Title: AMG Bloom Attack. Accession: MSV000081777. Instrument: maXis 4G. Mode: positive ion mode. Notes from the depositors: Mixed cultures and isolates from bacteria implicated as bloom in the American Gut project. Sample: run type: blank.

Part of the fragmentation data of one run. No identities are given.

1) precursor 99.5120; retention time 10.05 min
97.0088:999 88.0034:483 87.0032:403 96.0092:243 90.9476:74 96.9301:33 98.0034:32

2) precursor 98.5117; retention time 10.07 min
96.0098:999 87.0040:669 97.0090:188 88.0028:78 77.9981:55 95.0091:53

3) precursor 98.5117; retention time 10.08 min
96.0089:999 87.0040:809 97.0090:110 95.0123:42 90.9450:36 86.0055:30

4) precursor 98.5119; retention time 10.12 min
96.0090:999 87.0046:982 95.0113:100 97.0084:42 86.0057:39 77.9985:34

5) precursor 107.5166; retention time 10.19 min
95.0120:999 87.0038:718 96.0075:653 86.0065:552 99.0118:199 106.0138:144 77.9985:121 104.0116:108 93.0208:101 98.0070:91

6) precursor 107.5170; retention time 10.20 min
86.0053:999 95.0111:929 87.0038:765 96.0079:765 105.0145:137 77.9997:124 77.0007:104 90.8854:100 90.9039:87 104.0143:87

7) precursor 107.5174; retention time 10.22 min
95.0120:999 87.0030:671 96.0103:618 86.0071:450 105.0120:157 88.9314:109 78.0001:104 98.0148:101 94.9861:88 104.0174:85

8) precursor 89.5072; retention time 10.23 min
87.0040:999 86.0074:42

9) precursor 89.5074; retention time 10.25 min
87.0042:999 77.9987:70 86.0049:36

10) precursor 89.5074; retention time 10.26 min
87.0047:999 78.0002:51 86.0073:34

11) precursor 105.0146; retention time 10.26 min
79.0568:999 103.0520:685 90.0205:428 94.0069:399 89.9448:342

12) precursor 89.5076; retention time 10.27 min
87.0040:999 77.9977:92 86.0061:70

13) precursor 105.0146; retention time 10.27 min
97.0081:999 79.0549:938 103.0118:908 86.9323:726 99.9521:605

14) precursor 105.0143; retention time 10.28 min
90.0194:999 87.0075:816 99.0234:450 79.0529:433

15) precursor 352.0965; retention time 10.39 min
329.0793:999 330.0807:234 285.0920:182 289.0132:182 125.0723:133 139.0873:133 287.0426:121 187.0192:101 257.9767:101 90.9503:95

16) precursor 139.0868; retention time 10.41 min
139.0842:999 121.0784:386 90.9470:302 109.0737:280 119.9448:171 125.9585:166 131.9601:162 120.9499:136 99.9476:127 133.0376:127

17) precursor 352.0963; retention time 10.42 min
329.0789:999 281.0630:142 311.0724:128 333.8970:102 285.0888:90 171.9988:85 195.0231:85 339.9859:81 243.0087:78 329.1605:76

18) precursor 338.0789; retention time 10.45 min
315.0630:999 84.9600:300 271.0800:224 285.0569:214 269.0626:204 331.1140:201 224.9996:191 245.0311:155 293.8775:125 178.9850:102

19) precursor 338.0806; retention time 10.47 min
315.0637:999 331.1268:205 333.1277:194 214.8953:170 316.0571:153 84.9611:150 314.0631:143 261.0163:130 271.0714:123 265.0259:119

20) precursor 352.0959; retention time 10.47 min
329.0811:999 285.0864:244 257.9928:183 196.0124:179 331.0920:175 169.0206:154 308.8181:138 311.0386:134 181.1355:130 241.0314:130

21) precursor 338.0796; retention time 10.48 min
315.0639:999 331.1254:363 84.9603:274 313.0669:231 271.0793:185 269.0575:132 307.1435:109 315.1126:109 212.9716:102 333.1405:102

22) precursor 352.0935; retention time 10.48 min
329.0781:999 209.0095:179 252.9216:169 283.0367:162 243.0105:155 331.3775:141 273.0260:138 330.0862:134 223.8940:124 245.1164:124

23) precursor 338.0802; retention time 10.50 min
315.0656:999 331.1164:622 313.1073:185 125.0718:164 271.0707:140 316.0606:140 297.0474:134 273.8595:131 317.0987:121 149.9445:118

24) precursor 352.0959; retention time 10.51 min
329.0776:999 327.0800:208 314.0402:136 209.0022:119 101.9684:116 285.0437:116 305.3445:116 141.9957:110 281.0566:107 285.0906:107

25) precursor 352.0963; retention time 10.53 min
329.0786:999 285.0928:394 330.0854:164 287.0282:120 222.0542:107 309.0841:107 332.0378:107 237.9798:104 82.0552:98 257.9957:98

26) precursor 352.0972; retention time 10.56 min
329.0807:999 301.0863:112 224.9933:109 196.8660:103 211.0183:103 124.0862:98 279.0549:98 194.0087:95 269.9966:95 310.0429:95

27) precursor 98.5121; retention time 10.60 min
96.0098:999 87.0051:283 86.0111:73 97.0114:69 95.0089:58 86.9387:46 90.9463:31

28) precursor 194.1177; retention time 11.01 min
194.1197:999 135.0459:404 187.9901:142 149.1033:133 188.9240:133 134.9728:124 135.1347:124 190.7966:124 192.0000:120 164.9764:111

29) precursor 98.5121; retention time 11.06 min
96.0099:999 87.0031:527 90.9461:213 95.0099:145 86.0084:89

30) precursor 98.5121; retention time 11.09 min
96.0092:999 87.0034:679 87.0331:95

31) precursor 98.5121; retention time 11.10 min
87.0050:999 96.0084:874 95.0091:76 77.9981:73

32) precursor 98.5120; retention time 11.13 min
96.0097:999 87.0032:765 77.9995:139 97.0088:113

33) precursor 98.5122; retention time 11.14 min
87.0047:999 96.0087:484 90.9426:112 86.0055:86 88.9503:33

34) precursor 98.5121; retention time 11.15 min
96.0093:999 87.0024:509 77.9987:61 87.0314:48

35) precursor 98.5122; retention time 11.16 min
96.0105:999 87.0048:719 96.9956:72 78.0009:67 95.0113:65 80.0129:48

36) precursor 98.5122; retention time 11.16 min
96.0084:999 87.0028:904 78.0000:133 87.1139:114 88.0253:95 95.0126:54 87.0565:44

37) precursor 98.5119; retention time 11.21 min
87.0051:999 96.0092:581 86.0054:155

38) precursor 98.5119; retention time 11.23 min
87.0048:999 96.0094:905 95.0120:142 87.0330:96 96.1324:80 86.0051:70 90.9496:59

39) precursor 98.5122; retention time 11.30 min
87.0038:999 96.0098:686 95.0146:121 97.0087:89

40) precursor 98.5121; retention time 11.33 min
96.0087:999 87.0031:326 86.0049:100 90.9468:79 95.9381:62

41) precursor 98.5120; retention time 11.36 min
96.0098:999 87.0038:758 86.0088:241 97.0094:229 78.9964:89 90.9401:51

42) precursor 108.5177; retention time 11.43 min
96.0097:999 87.0033:796 95.0114:193 90.9035:80 105.0148:63 98.0141:61

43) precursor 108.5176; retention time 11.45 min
96.0096:999 87.0045:682 86.0052:166 95.0097:127 77.9963:102 105.0144:84 86.9811:63 92.9057:57

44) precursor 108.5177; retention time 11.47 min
87.0034:999 96.0095:921 86.0050:212 105.0153:88 77.9964:53 84.0039:49 95.0142:46 97.0037:44 90.9063:34 90.9465:31

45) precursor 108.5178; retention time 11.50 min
96.0102:999 87.0043:954 105.0157:349 86.0065:177 90.9494:67 95.0106:65 98.0173:58 99.0120:54 99.9393:52 104.0164:52

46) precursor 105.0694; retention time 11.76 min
105.0690:999 79.0533:271

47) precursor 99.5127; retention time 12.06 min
97.0094:999 98.0082:739 88.0046:418 89.0015:55 92.9496:50

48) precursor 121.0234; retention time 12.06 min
105.0713:999 98.0079:180 114.9836:148 106.0628:116 97.0090:113 105.9996:93 79.0544:81 78.9859:77 106.0169:77 96.9405:64

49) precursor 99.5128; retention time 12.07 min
97.0104:999 88.0050:327 98.0085:148 79.0010:113 96.0112:71 89.0014:58 87.0009:43

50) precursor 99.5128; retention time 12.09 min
97.0106:999 88.0061:308 98.0068:177 78.9990:148 87.0036:73 96.0103:67 88.9863:35 74.9381:32

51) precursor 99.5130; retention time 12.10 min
97.0107:999 88.0049:281 98.0075:157 87.0055:93 94.9487:48 89.0006:45 78.9956:37 90.8870:36 88.9551:31

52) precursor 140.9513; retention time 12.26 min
140.9491:999 119.9442:198 118.9454:130 90.9761:116 126.9714:92 96.0764:89 115.9660:89 117.9297:75 95.0562:72 131.9496:72

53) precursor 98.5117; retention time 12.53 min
96.0083:999 87.0038:669 90.9500:194 88.0040:145 97.0108:55 96.0577:35 88.0242:32

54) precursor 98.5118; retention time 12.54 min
96.0084:999 87.0041:827 90.9477:55 88.0196:46 77.9994:39 86.0091:39 78.0381:38

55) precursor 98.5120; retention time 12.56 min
87.0045:999 96.0098:649 90.9480:84 77.9977:35 95.0127:35

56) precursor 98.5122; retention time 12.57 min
87.0042:999 96.0086:648 95.0113:115 97.0091:56 86.0083:53 90.9430:49 82.9994:43 88.0242:39 77.9984:31

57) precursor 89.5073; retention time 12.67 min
87.0036:999 82.9962:44 87.0649:36

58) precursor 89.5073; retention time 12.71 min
87.0046:999 77.9989:103

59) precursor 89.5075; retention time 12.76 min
87.0044:999 86.0058:82 77.9996:64

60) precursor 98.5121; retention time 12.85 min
96.0095:999 87.0041:779 86.0061:84 95.0108:84 95.8959:69 95.9558:61

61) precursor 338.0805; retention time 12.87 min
315.0621:999 331.1146:420 167.1172:187 285.0532:187 271.0724:140 286.0243:136 101.9419:120 153.0656:120 241.0309:117 295.8790:117

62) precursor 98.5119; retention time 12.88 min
96.0092:999 87.0053:535 90.9479:148 77.9961:100 95.0040:66 89.9388:41

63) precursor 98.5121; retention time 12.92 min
96.0087:999 87.0038:614 77.9977:65 86.0070:60 87.0827:44
